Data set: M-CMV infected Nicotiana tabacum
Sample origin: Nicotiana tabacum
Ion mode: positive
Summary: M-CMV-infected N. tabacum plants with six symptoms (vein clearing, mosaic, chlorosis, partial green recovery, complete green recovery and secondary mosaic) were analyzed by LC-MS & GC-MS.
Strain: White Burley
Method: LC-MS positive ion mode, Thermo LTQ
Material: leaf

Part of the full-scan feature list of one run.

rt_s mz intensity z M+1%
42 141.1 2.0e4 - -
42 246.2 1.8e4 - -
42 194.3 1.6e4 - -
43 180.1 5.6e4 - -
43 159.1 2.7e4 - -
43 249.1 2.0e4 - -
43 261.1 1.7e4 - -
43 140.1 1.4e4 - -
43 310.2 5.4e4 - -
43 222.1 2.8e4 - -
43 293.2 1.9e4 - -
43 254.0 1.5e4 - -
44 167.1 4.6e4 - -
44 129.1 3.5e4 - -
44 143.1 2.6e4 - -
44 125.0 2.5e4 - -
44 373.4 6.4e4 - -
44 161.1 4.5e4 - -
44 360.2 4.2e4 - -
44 111.0 3.7e4 - -
44 110.1 3.5e4 - -
44 311.3 2.0e4 - -
44 247.1 1.9e4 - -
45 132.1 5.9e4 - -
45 295.3 5.0e4 1 26
45 515.0 1.9e4 - -
45 532.2 1.8e4 1 20
45 394.0 1.7e4 - -
45 340.1 1.5e4 - -
45 251.2 1.5e4 - -
45 278.3 5.2e4 - -
45 307.9 3.2e4 - -
45 269.1 3.0e4 - -
45 849.9 2.6e4 1 52
46 255.1 6.2e4 - -
46 370.2 3.3e4 1 33
46 416.3 2.4e4 - -
46 687.6 1.8e4 1 23
46 224.2 1.5e4 - -
46 526.0 1.4e4 1 34
47 197.3 1.6e4 - -
47 369.5 1.5e4 - -
48 309.3 2.2e4 - -
48 401.8 3.2e4 1 9
48 215.1 2.6e4 - -
48 310.1 2.5e4 - -
48 372.2 1.4e4 - -
48 231.0 2.5e4 - -
48 401.0 2.5e4 - -
48 240.1 2.2e4 - -
49 391.1 2.3e4 - -
49 365.2 2.5e4 - -
49 816.9 2.5e4 1 33
49 783.0 2.4e4 - -
49 244.2 1.9e4 - -
49 684.9 1.9e4 1 43
49 522.3 1.3e4 - -
49 516.9 1.3e4 - -
50 325.1 3.8e4 - -
50 343.1 2.4e4 - -
50 738.0 1.9e4 1 73
50 440.9 1.7e4 - -
50 684.3 1.7e4 - -
50 342.3 1.6e4 - -
50 474.7 1.8e4 - -
50 816.2 1.4e4 - -
51 123.1 2.2e4 - -
51 306.2 1.3e4 - -
51 190.1 2.8e4 - -
52 182.1 5.3e4 - -
52 684.2 1.9e4 - -
52 162.1 3.2e4 - -
52 445.1 1.3e4 - -
52 291.1 1.3e4 - -
52 197.2 1.8e4 - -
52 293.2 1.4e4 - -
53 101.0 3.9e4 - -
53 248.0 3.9e4 - -
53 249.1 2.9e4 - -
53 267.2 2.8e4 - -
53 436.8 1.9e4 1 29
53 380.0 1.7e4 - -
53 456.9 1.7e4 - -
53 133.0 6.7e4 - -
53 157.0 6.4e4 1 17
53 206.2 3.1e4 - -
53 472.7 2.7e4 1 23
53 236.2 1.9e4 - -
53 285.3 1.9e4 - -
54 340.1 5.3e4 - -
54 245.2 2.5e4 - -
54 192.1 2.2e4 - -
54 441.0 1.6e4 - -
54 247.3 3.8e4 - -
54 369.1 2.6e4 - -
54 610.2 1.5e4 1 49
55 271.0 6.0e4 - -
55 209.0 5.4e4 - -
55 413.9 4.2e4 1 19
55 246.2 1.8e4 - -
55 270.2 1.6e4 - -
55 522.0 2.9e4 1 19
55 276.2 2.4e4 - -
55 275.3 2.1e4 - -
57 341.2 3.8e4 1 22
57 212.0 3.4e4 - -
57 218.1 1.6e4 - -
57 122.1 1.6e4 - -
57 266.0 2.0e4 - -
57 395.2 1.4e4 - -
57 222.1 1.3e4 - -
58 234.9 4.7e4 - -
58 395.9 3.5e4 1 21
58 191.0 2.9e4 - -
58 208.1 1.9e4 - -
58 220.2 5.5e4 - -
58 300.1 3.3e4 - -
58 396.1 2.7e4 1 27
58 178.0 1.5e4 - -
59 234.1 1.9e4 - -
59 233.1 2.7e4 - -
60 484.3 2.1e4 1 23
60 346.0 2.1e4 1 35
60 522.1 1.6e4 1 32
61 217.2 3.4e4 - -
61 86.0 3.5e4 - -
61 195.9 3.0e4 - -
61 117.0 1.9e4 - -
61 281.1 1.3e4 - -
62 295.9 1.7e4 - -
62 189.1 3.6e4 - -
63 192.1 3.4e4 - -
63 251.1 1.5e4 - -
63 134.0 1.6e4 - -
64 238.1 5.1e4 - -
64 164.1 4.4e4 - -
64 445.4 1.5e4 1 46
64 245.1 3.3e4 - -
64 128.1 1.8e4 - -
65 338.1 3.8e4 - -
65 447.5 2.4e4 - -
65 230.1 1.3e4 - -
65 242.9 4.5e4 - -
65 317.9 3.7e4 1 22
65 448.2 1.5e4 1 45
65 317.3 4.3e4 1 23
65 221.3 2.4e4 - -
66 222.0 5.9e4 1 25
66 427.0 4.7e4 - -
66 296.2 4.3e4 - -
66 130.1 4.2e4 - -
66 316.1 1.4e4 - -
66 295.2 1.9e4 - -
66 387.6 1.4e4 - -
66 232.1 1.4e4 - -
67 518.1 1.7e4 - -
67 415.1 6.5e4 - -
67 142.1 5.7e4 - -
67 431.0 5.3e4 1 23
67 608.2 3.9e4 - -
67 175.1 3.4e4 - -
67 511.0 2.6e4 - -
67 609.8 2.5e4 - -
67 213.1 2.0e4 - -
67 476.8 1.9e4 - -
67 512.3 1.9e4 - -
67 657.5 1.9e4 - -
67 226.0 6.3e4 - -
67 661.7 5.4e4 1 54
67 107.1 3.0e4 - -
67 510.2 2.6e4 - -
67 475.4 2.3e4 - -
67 225.2 2.1e4 - -
67 430.3 2.0e4 - -
67 476.2 2.0e4 - -
67 303.2 1.9e4 - -
67 543.0 1.5e4 - -
67 358.1 1.4e4 - -
68 513.1 1.3e4 - -
68 169.1 3.3e4 - -
68 237.0 1.8e4 - -
68 301.1 1.4e4 - -
69 148.2 2.0e4 - -
69 177.1 1.5e4 - -
69 356.1 6.5e4 - -
69 215.3 3.7e4 - -
69 231.2 2.9e4 - -
69 258.1 2.2e4 - -
69 288.1 1.5e4 - -
69 624.2 1.5e4 - -
70 423.3 5.5e4 1 31
70 308.2 1.7e4 - -
70 362.0 6.7e4 - -
70 189.9 4.4e4 - -
70 322.3 4.2e4 - -
70 247.1 2.4e4 - -
70 310.8 1.8e4 - -
70 591.0 1.7e4 1 46
70 364.5 1.4e4 - -
70 588.8 3.8e4 - -
